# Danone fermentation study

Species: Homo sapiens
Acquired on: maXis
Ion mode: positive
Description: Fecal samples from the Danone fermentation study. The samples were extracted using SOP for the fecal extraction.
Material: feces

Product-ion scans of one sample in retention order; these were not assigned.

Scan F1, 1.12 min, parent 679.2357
105.035=3 149.066=3 247.942=3 337.104=35 338.043=5
338.108=7 365.134=100 366.139=18 384.075=2 393.366=3
403.068=3 440.737=2 505.282=3 520.708=3 565.998=3
574.742=2 583.078=2 594.910=2

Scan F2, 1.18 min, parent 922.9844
229.921=11 236.959=10 245.941=13 247.933=23 250.915=15
256.966=9 299.924=13 319.932=20 321.929=19 341.930=9
360.928=9 453.948=14 565.959=22 657.966=13 677.972=55
678.981=10 789.987=100 790.993=9

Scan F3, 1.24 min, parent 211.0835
74.951=5 95.049=6 105.033=49 143.997=6 149.059=100
150.064=7 158.026=5 163.075=6 174.979=6 182.055=4
183.028=7 186.969=10 205.927=7 211.086=16

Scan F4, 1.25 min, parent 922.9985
245.935=15 247.931=24 248.918=10 249.925=8 258.963=7
321.928=17 341.934=8 431.947=15 433.945=20 453.948=16
563.964=7 565.962=54 566.956=8 677.977=100 678.979=8
789.985=54 790.987=20 808.010=8

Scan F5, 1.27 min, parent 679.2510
239.013=2 337.103=30 338.106=9 365.135=100 366.139=22
367.140=6

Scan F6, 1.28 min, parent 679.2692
139.109=3 174.997=3 177.036=3 284.883=3 288.121=3
311.019=3 337.063=4 337.102=64 338.107=16 339.109=8
345.183=4 365.087=6 365.135=100 366.138=23 456.017=3
507.074=4 544.744=3 582.025=3

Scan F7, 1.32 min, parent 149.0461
77.036=20 77.891=24 88.018=20 95.046=8 105.035=100
107.027=8 126.043=13 143.175=14

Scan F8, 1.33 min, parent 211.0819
105.034=43 124.992=4 125.008=6 126.091=5 143.995=8
146.974=6 149.024=7 149.060=100 150.064=9 153.086=7
170.916=5 186.030=6 193.093=9 204.939=5 211.084=16

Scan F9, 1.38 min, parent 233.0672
81.029=41 95.072=37 105.033=100 116.986=32 153.047=32
157.203=32 172.955=24 193.972=26 195.005=43 196.984=31
197.015=66 198.180=40 209.073=40 211.931=28 215.010=51

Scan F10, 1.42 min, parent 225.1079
74.952=5 105.037=8 109.106=9 113.095=7 131.973=6
134.989=5 137.960=8 154.947=11 159.944=5 166.969=6
171.131=7 182.869=9 190.963=8 195.005=7 204.967=5
225.110=100

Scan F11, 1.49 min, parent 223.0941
77.037=16 105.033=7 123.090=6 135.042=10 136.930=9
143.962=6 155.972=8 164.927=6 170.965=9 174.056=6
176.983=15 197.006=7 200.968=8 205.090=9 210.064=10
211.025=9 216.961=7 223.095=100

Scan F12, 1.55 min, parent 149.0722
77.038=4 88.024=6 95.040=3 105.033=100 108.912=3
110.946=7 129.038=5 132.003=7 139.977=5

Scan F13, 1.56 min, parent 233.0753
97.066=5 105.035=21 124.053=5 130.997=5 133.076=4
139.052=6 140.109=4 179.007=7 190.944=6 192.039=6
197.014=9 200.069=6 207.031=8 209.062=16 211.050=7
215.024=6 218.070=11 233.078=100

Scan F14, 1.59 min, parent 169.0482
79.076=9 111.040=6 121.042=6 123.076=5 126.031=12
127.914=5 128.943=5 141.054=56 144.965=7 151.070=13
154.033=8 157.051=10 158.071=8 163.013=6 167.015=5
169.049=100

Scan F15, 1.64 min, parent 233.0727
105.034=100 136.009=20 154.122=17 160.999=26 169.047=25
178.018=23 183.101=16 193.932=21 196.049=20 197.010=35
204.972=19 208.987=26 209.065=21 212.927=24 215.024=34
218.062=25

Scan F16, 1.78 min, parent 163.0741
98.104=7 105.034=68 116.971=7 136.084=8 145.006=8
148.021=12 163.075=100

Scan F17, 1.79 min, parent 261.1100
119.084=6 124.091=6 125.087=8 128.963=5 142.073=5
143.105=8 155.018=7 170.117=8 177.005=9 189.058=7
213.971=11 221.072=16 225.188=6 227.060=7 242.180=6
243.190=8 251.020=8 261.107=100

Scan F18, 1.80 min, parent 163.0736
89.044=7 105.032=29 121.040=10 127.035=5 141.042=8
148.039=17 163.075=100

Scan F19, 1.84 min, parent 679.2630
137.065=2 248.129=2 248.297=3 289.922=3 337.044=4
337.105=44 338.108=11 339.256=2 341.048=3 365.135=100
366.140=21 367.141=7 398.172=3 399.126=2 565.510=3

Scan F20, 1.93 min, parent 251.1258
118.096=6 127.020=8 137.062=7 150.017=7 154.048=9
169.120=5 178.077=7 181.070=7 185.018=7 186.142=10
196.046=8 197.010=5 205.046=6 211.038=9 216.101=6
219.023=20 234.059=6 251.127=100

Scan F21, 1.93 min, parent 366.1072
128.985=18 159.065=15 185.084=100 186.083=38 190.071=14
207.080=15 216.033=15 221.041=18 265.069=15 270.071=28
273.020=19 274.073=29 278.904=15 294.088=27 319.067=14
339.218=19 347.174=41 350.829=21

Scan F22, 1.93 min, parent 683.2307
181.051=5 185.083=10 312.040=5 328.083=9 334.094=8
337.104=100 338.106=47 363.920=5 365.074=5 365.138=83
366.137=40 367.146=10 438.942=7 440.000=5 499.142=5
505.051=6 575.027=5 681.205=6

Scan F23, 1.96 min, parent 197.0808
83.087=9 105.029=11 125.059=28 136.015=10 147.030=8
151.037=72 151.072=11 152.043=9 156.970=11 163.077=10
165.051=8 168.973=10 171.052=7 177.046=7 179.072=36
186.037=10 190.990=10 197.082=100

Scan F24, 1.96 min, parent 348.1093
105.034=5 125.060=11 126.067=5 127.037=4 139.038=4
153.053=28 154.061=19 169.161=3 185.080=100 185.133=3
186.087=6 187.087=4 197.084=3 227.199=3 236.116=3
272.096=3 273.973=3 311.109=3

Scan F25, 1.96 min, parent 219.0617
77.036=11 105.033=100 106.033=23 127.079=7 130.066=6
138.000=8 158.995=6 179.004=22 184.107=11 195.050=27
196.918=7 197.010=33 197.048=12 199.048=8 204.053=25
215.019=53 216.023=14 219.064=50

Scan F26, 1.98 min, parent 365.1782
167.075=9 182.980=7 185.088=8 187.134=9 189.096=7
192.039=8 204.087=8 215.025=11 263.986=10 284.096=7
295.319=9 317.099=8 332.980=10 347.164=34 359.083=7
363.151=10 363.190=12 365.178=100

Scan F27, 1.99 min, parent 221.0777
90.974=15 105.033=6 127.073=8 132.977=6 137.059=6
175.063=11 179.121=9 184.059=8 193.091=9 197.055=11
198.956=8 203.046=10 218.070=6 221.080=100

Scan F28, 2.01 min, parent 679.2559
118.081=3 142.950=2 234.055=2 257.066=2 297.129=3
337.102=51 338.106=19 349.088=2 365.135=100 366.138=26
367.143=6 415.754=2 425.686=4 431.055=2 506.148=2

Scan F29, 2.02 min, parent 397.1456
100.915=10 112.991=9 133.062=10 136.930=9 147.054=9
227.026=9 235.090=9 251.017=10 252.066=12 262.847=9
290.109=15 330.035=11 336.317=10 337.097=12 352.099=11
355.074=13 379.160=12 397.146=100

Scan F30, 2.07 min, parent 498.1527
133.049=16 139.037=11 181.083=12 185.079=100 186.083=14
209.082=13 213.136=10 281.098=12 285.076=9 302.144=9
365.126=12 374.673=11 403.092=9 406.112=12 449.067=9
453.141=9 455.153=9 498.150=78

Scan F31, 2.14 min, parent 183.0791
81.069=8 90.905=9 97.069=7 97.969=14 99.080=9
103.023=9 112.987=8 113.962=23 115.978=8 131.996=10
141.956=47 159.036=9 159.965=36 161.064=16 167.031=9
170.056=8 177.979=17 183.077=100

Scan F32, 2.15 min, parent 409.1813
164.056=35 170.099=35 227.092=56 233.031=35 247.024=68
248.148=33 278.168=44 279.159=53 295.024=56 298.089=36
308.118=53 347.191=35 365.149=100 373.111=37 382.109=45
391.188=100 392.188=53 407.131=65

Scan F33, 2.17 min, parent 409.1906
149.063=6 163.075=6 181.049=7 189.043=6 193.045=6
206.109=8 219.097=8 236.214=7 245.123=6 254.115=9
281.019=7 322.071=7 332.124=8 340.924=8 391.194=60
392.192=8 393.163=9 409.196=100

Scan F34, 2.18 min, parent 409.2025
128.061=6 195.061=5 207.083=8 207.100=8 234.115=7
261.091=9 266.109=7 267.050=7 284.172=6 300.967=7
309.005=6 341.060=7 365.012=7 391.152=5 391.193=17
407.179=10 407.213=9 409.200=100

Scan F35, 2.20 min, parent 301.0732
138.057=10 163.053=6 189.010=5 189.130=7 209.121=6
216.974=6 219.059=6 227.147=7 232.998=7 248.071=6
259.997=8 261.092=6 273.008=6 276.011=6 283.023=5
299.106=11 299.152=11 301.076=100

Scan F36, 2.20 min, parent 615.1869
195.247=2 247.177=3 301.075=15 302.076=5 306.841=2
317.999=2 337.104=100 338.109=24 391.084=2 418.909=2

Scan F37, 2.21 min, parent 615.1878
301.072=13 337.104=100 338.106=22 339.110=6

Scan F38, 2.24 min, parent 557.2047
215.065=5 228.088=4 241.143=8 250.948=5 275.085=5
279.119=100 280.123=10 281.136=9 286.222=4 301.070=25
322.877=4 333.174=4 337.101=10 338.114=6 357.080=5
394.160=5 445.000=4 517.821=4

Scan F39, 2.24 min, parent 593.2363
279.069=3 279.122=32 280.123=2 281.100=2 281.133=10
283.152=7 313.170=2 314.104=2 320.105=2 324.108=2
337.105=100 338.110=15 339.114=3 341.127=2 397.033=2
409.179=3 591.310=2

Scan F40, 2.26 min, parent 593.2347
210.087=4 217.166=5 245.067=4 265.138=5 279.120=25
281.138=19 283.113=6 283.148=9 337.049=5 337.105=100
338.103=25 339.109=6 365.134=9 410.079=4 440.179=4
446.140=5 495.158=5 540.891=4

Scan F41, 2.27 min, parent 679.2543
126.059=2 301.097=2 315.865=2 316.675=2 337.105=41
338.082=3 338.110=6 364.979=2 365.136=100 366.139=20
544.996=2

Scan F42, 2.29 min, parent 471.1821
131.048=4 149.060=6 155.070=6 162.993=7 164.998=4
178.089=4 180.096=4 185.051=6 232.067=5 234.086=15
259.080=7 261.108=4 279.118=6 287.116=4 440.169=6
469.105=4 469.176=29 471.183=100

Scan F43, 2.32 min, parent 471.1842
95.047=6 105.032=4 107.070=5 171.089=4 196.124=5
233.079=6 234.087=8 246.941=4 259.078=12 265.036=5
286.057=4 309.076=4 337.104=6 358.187=6 398.122=4
423.091=8 469.170=10 471.184=100

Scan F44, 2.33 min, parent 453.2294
105.038=8 155.072=8 185.060=11 187.087=17 191.042=9
255.082=10 260.090=10 304.097=9 307.127=10 309.077=9
311.096=8 376.962=12 409.175=11 435.211=15 436.224=16
439.086=9 451.210=17 453.228=100

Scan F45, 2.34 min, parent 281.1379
77.035=49 105.035=72 110.975=49 124.085=47 133.066=47
135.084=64 144.015=75 149.061=60 151.038=62 155.116=55
156.014=91 164.075=53 196.085=53 211.074=53 226.097=60
247.065=74 261.738=57 265.141=100

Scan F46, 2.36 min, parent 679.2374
229.227=3 233.054=3 337.036=3 337.106=78 338.103=16
355.126=2 363.141=3 364.268=2 365.136=100 365.228=3
365.420=3 366.094=8 366.139=33 404.065=2 460.175=3
461.169=3 483.568=3 517.078=3

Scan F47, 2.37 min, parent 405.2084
105.032=16 107.052=6 165.085=9 167.068=10 195.070=8
223.058=7 233.079=8 237.080=9 276.057=7 291.177=7
311.103=10 337.215=8 347.162=24 389.079=7 403.123=9
403.155=8 403.200=8 405.208=100

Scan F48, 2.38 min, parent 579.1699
181.044=9 197.011=11 267.128=12 267.157=98 268.154=13
281.145=9 283.149=21 310.135=9 323.193=9 329.189=9
337.108=67 338.111=25 365.128=14 366.145=15 453.091=10
470.650=9 576.160=11 579.173=100

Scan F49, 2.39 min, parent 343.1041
85.060=3 93.072=3 97.031=3 105.035=30 106.036=5
126.075=4 149.060=3 163.028=3 163.075=100 164.076=13
181.050=9 201.123=3 203.064=3 267.058=3 270.117=3
296.102=3 303.083=3 315.842=3

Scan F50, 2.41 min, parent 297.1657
165.069=8 167.155=11 181.048=10 193.138=14 194.930=9
195.040=8 198.061=8 207.110=12 209.120=8 240.083=8
249.193=11 254.051=11 265.096=8 267.056=8 267.089=16
281.137=11 292.908=8 297.167=100

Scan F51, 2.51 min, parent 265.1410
105.035=12 141.055=4 147.109=4 149.055=7 160.082=4
163.028=5 169.116=4 178.996=12 191.070=5 195.173=4
207.098=44 208.099=6 209.110=5 215.025=10 231.139=4
232.100=4 243.766=3 265.142=100

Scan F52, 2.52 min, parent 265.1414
84.958=5 105.034=10 127.069=5 132.887=6 133.105=5
149.090=6 168.998=5 195.052=14 197.014=9 204.077=5
207.099=50 215.019=6 216.026=5 229.056=5 231.064=5
249.110=5 249.150=8 265.144=100

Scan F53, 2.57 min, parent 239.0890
96.042=4 105.034=8 123.042=3 123.086=5 151.062=4
151.113=3 160.993=3 163.076=12 168.100=6 179.070=6
190.963=3 191.915=2 195.144=4 201.064=2 210.042=2
221.118=3 239.088=100

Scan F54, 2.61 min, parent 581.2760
167.069=5 168.072=6 173.057=7 181.047=10 186.081=4
209.111=5 249.110=6 251.107=4 265.123=5 265.149=6
267.157=33 337.106=100 338.111=18 339.142=6 365.136=7
417.151=18 418.152=4 579.214=11

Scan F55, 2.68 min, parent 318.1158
129.052=13 149.061=100 150.062=79 151.064=16 177.010=9
184.089=10 188.084=12 215.050=9 216.050=8 218.055=11
227.078=8 243.093=13 254.112=11 255.058=10 256.162=12
285.100=23 287.115=25 309.103=13

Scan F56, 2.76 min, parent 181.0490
85.026=10 85.084=6 97.063=5 113.036=6 115.998=4
121.039=5 123.005=4 123.042=9 125.057=11 142.987=8
149.008=6 150.066=7 153.053=14 158.060=10 165.092=5
168.069=6 169.063=5 181.051=100

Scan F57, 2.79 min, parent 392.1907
163.074=9 181.047=13 192.079=9 201.023=10 221.120=16
233.101=10 235.080=12 238.073=12 260.148=100 261.148=28
299.123=9 331.160=9 341.043=9 361.159=13 382.049=10
389.743=10 390.268=9 392.185=94

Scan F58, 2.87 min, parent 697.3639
245.072=8 274.104=7 319.111=6 325.111=7 355.171=19
369.226=12 381.098=10 381.191=6 384.214=5 405.134=6
471.197=6 507.695=5 593.182=5 611.190=6 694.301=6
695.226=8 695.351=6 697.364=100

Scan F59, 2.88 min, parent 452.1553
124.037=14 153.055=35 154.062=12 162.093=3 170.055=6
185.081=100 186.086=12 231.013=3 247.097=3 250.070=5
268.082=29 269.083=4 321.200=3 322.018=3 322.169=4
337.124=4 406.042=4 452.156=35

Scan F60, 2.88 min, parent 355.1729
121.061=5 159.059=9 163.076=7 168.104=5 173.095=5
193.090=5 197.118=5 204.002=6 216.136=5 230.057=5
237.015=6 254.130=6 272.107=6 297.096=5 353.165=7
353.200=14 353.261=5 355.173=100

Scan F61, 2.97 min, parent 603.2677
181.049=2 209.048=3 227.060=13 228.059=2 245.069=40
263.079=41 264.084=5 415.163=100 416.168=18 417.166=4
433.182=5

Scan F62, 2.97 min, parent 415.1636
149.060=8 161.056=6 163.035=7 167.071=15 173.059=6
205.087=8 209.045=6 227.057=18 233.080=8 245.029=6
245.070=66 263.034=6 263.081=79 263.134=7 264.085=6
281.097=8 330.114=8 415.164=100

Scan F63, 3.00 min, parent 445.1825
95.083=5 126.092=5 179.101=5 233.031=5 242.074=4
248.100=6 253.148=5 257.048=8 261.982=5 265.146=11
286.145=4 292.161=5 307.073=4 325.124=5 349.055=6
364.679=4 390.196=5 445.186=100

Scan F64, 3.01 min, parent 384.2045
89.061=4 90.064=3 124.077=4 133.086=5 137.061=3
177.096=8 207.105=3 282.146=4 290.150=3 310.133=4
332.107=4 373.714=5 381.095=3 382.162=5 382.193=5
382.233=7 382.684=3 384.203=100

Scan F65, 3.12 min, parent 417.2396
80.057=6 89.059=21 105.032=6 133.085=22 142.089=6
149.059=100 155.099=11 163.083=6 166.090=6 167.072=20
177.056=10 177.113=13 188.105=15 211.099=36 221.127=6
233.078=39 254.143=10 285.065=6

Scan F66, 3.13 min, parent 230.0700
95.046=1 105.033=49 106.038=4 145.016=2 149.060=14
150.063=9 160.990=5 163.027=5 179.000=11 181.039=5
197.012=18 198.016=2 207.054=5 212.101=1 215.022=28
216.024=2 225.064=4 230.070=100

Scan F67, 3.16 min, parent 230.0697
95.048=2 100.990=4 105.033=69 106.036=5 145.018=3
149.060=14 150.058=8 160.991=7 163.027=7 179.001=16
181.037=4 197.011=23 198.017=3 207.054=7 215.023=35
217.026=2 225.069=3 230.070=100

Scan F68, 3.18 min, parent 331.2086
105.032=5 135.084=3 149.037=6 149.059=70 150.063=7
151.101=3 165.069=3 220.178=3 225.108=3 230.069=11
249.034=3 267.050=4 269.141=3 287.078=3 287.126=3
311.131=4 329.194=5 331.209=100

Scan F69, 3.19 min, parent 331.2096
89.057=3 105.033=8 138.029=3 142.118=3 149.060=100
150.059=3 163.028=3 181.045=4 192.109=3 201.160=3
202.107=3 230.072=4 230.142=3 237.143=2 241.076=3
281.102=3 329.186=8 331.211=98

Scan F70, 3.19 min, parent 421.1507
120.092=6 149.058=100 150.063=11 167.071=6 181.054=9
211.095=18 215.022=10 215.049=10 229.076=32 233.077=10
247.082=25 248.088=7 250.135=9 299.121=10 308.127=7
329.210=7 362.125=6 421.153=71

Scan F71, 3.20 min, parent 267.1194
138.056=5 142.982=5 148.084=5 150.970=5 159.047=5
160.085=5 169.019=5 189.092=6 189.122=6 209.114=5
216.063=6 221.153=6 233.227=6 236.098=6 246.082=5
250.119=7 251.037=5 267.120=100

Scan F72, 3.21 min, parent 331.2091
113.018=3 149.058=100 150.064=9 151.972=3 168.061=3
173.123=3 174.089=3 182.995=3 190.026=3 208.796=3
215.109=3 233.081=6 278.923=3 286.024=3 295.076=3
307.131=3 329.197=7 331.209=92

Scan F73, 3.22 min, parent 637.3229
164.072=12 225.132=5 251.167=6 270.135=7 271.141=12
283.031=5 285.153=10 300.175=6 337.105=10 343.165=70
344.173=100 345.178=24 365.115=6 469.264=15 470.259=8
512.239=7 634.349=6 637.325=98

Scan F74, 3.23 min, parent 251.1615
95.050=2 95.083=2 99.079=2 139.034=1 165.010=2
168.076=2 171.050=4 186.033=2 189.067=2 191.066=2
192.099=2 204.029=2 228.039=2 230.141=2 238.818=3
239.054=2 249.149=3 251.161=100
